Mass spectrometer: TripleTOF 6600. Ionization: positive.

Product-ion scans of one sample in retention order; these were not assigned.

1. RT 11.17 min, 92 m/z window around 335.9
(360.885, 1334);(358.887, 1166);(355.067, 1156)
(313.905, 2205);(308.089, 1180);(301.138, 5176)
(300.872, 1157);(299.066, 2039);(298.085, 1873)
(297.079, 6768);(283.046, 1350);(282.050, 2150)
(281.049, 10000);(272.878, 1310)

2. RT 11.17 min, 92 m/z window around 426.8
(467.798, 1602);(450.784, 1462);(449.788, 10000)
(447.791, 2505);(446.794, 1643);(445.793, 4966)
(443.804, 1888);(441.797, 4487);(430.890, 1561)
(413.805, 1482);(404.788, 2788);(399.346, 1573)
(375.790, 1959);(371.797, 3618)

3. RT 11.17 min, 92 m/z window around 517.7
(486.816, 1915);(482.825, 1826);(463.804, 1747)
(459.807, 1619);(449.787, 4827);(447.795, 1766)
(446.793, 2815);(445.795, 10000);(443.797, 3250)
(442.801, 3992);(441.798, 9697);(439.799, 1300)
(404.788, 1105);(371.795, 2720)

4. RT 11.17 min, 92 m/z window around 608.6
(610.188, 4810);(574.745, 4824);(556.731, 6128)
(530.738, 7778);(526.727, 6260);(521.678, 5039)
(519.665, 4736);(507.739, 5122);(485.713, 5293)
(480.730, 6973);(445.799, 4661);(444.825, 4656)
(442.800, 4780);(355.066, 10000)

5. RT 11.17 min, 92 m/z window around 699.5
(634.654, 5972);(631.805, 6240);(605.627, 10000)
(603.664, 6104);(578.695, 5972);(576.649, 7588)
(566.641, 6450);(560.835, 6416);(558.720, 8540)
(555.807, 6919);(550.675, 7153);(542.646, 6309)
(525.729, 7764);(441.788, 8066)

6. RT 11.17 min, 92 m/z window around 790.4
(740.517, 7134);(708.556, 7681);(705.573, 8359)
(697.698, 6929);(696.615, 8999);(692.647, 8281)
(691.668, 10000);(675.704, 8179);(672.817, 8164)
(665.610, 8457);(621.598, 8501);(601.617, 9004)
(577.560, 7876);(445.802, 8306)

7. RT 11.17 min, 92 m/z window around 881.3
(800.627, 6343);(777.511, 10000);(767.552, 7451)
(765.552, 7441);(738.540, 6499);(729.587, 7266)
(722.647, 6426);(711.582, 8770);(692.542, 6294)
(688.543, 7056);(653.599, 9170);(633.549, 6772)
(581.567, 6484);(577.707, 7544)

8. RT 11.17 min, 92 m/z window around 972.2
(879.473, 4680);(863.473, 4639);(822.578, 4526)
(817.432, 5078);(808.450, 5049);(796.504, 5010)
(790.656, 5547);(754.489, 7046);(750.599, 10000)
(737.488, 4822);(734.466, 4277);(730.671, 3999)
(703.586, 3926);(668.510, 4082)

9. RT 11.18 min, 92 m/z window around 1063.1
(894.418, 6152);(889.586, 4773);(881.412, 6108)
(875.480, 4734);(869.374, 4719);(868.528, 5391)
(850.529, 10000);(844.368, 4651);(840.470, 6294)
(830.456, 4612);(813.568, 5869);(783.553, 6396)
(738.534, 5591);(731.479, 5566)

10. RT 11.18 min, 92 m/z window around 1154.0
(1037.354, 7886);(994.578, 6865);(984.439, 6831)
(963.533, 6758);(921.379, 6606);(915.359, 7407)
(905.515, 6548);(878.329, 8062);(864.440, 10000)
(861.425, 7188);(847.362, 7920);(834.527, 6289)
(833.552, 7070);(764.530, 9028)

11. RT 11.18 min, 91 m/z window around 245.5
(281.048, 2412);(279.154, 2966);(273.949, 1792)
(271.953, 9858);(269.955, 10000);(239.085, 2091)
(223.985, 3345);(223.061, 4041);(217.104, 2135)
(214.914, 1619);(207.029, 1656);(205.082, 1866)
(182.960, 3630);(149.020, 2610)

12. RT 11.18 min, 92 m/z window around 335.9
(360.885, 1624);(355.066, 1257);(335.213, 1069)
(313.901, 1711);(308.086, 1111);(301.137, 5527)
(300.874, 1015);(299.067, 2416);(298.080, 1917)
(297.078, 6782);(283.047, 1791);(282.044, 2996)
(281.048, 10000);(258.858, 1587)
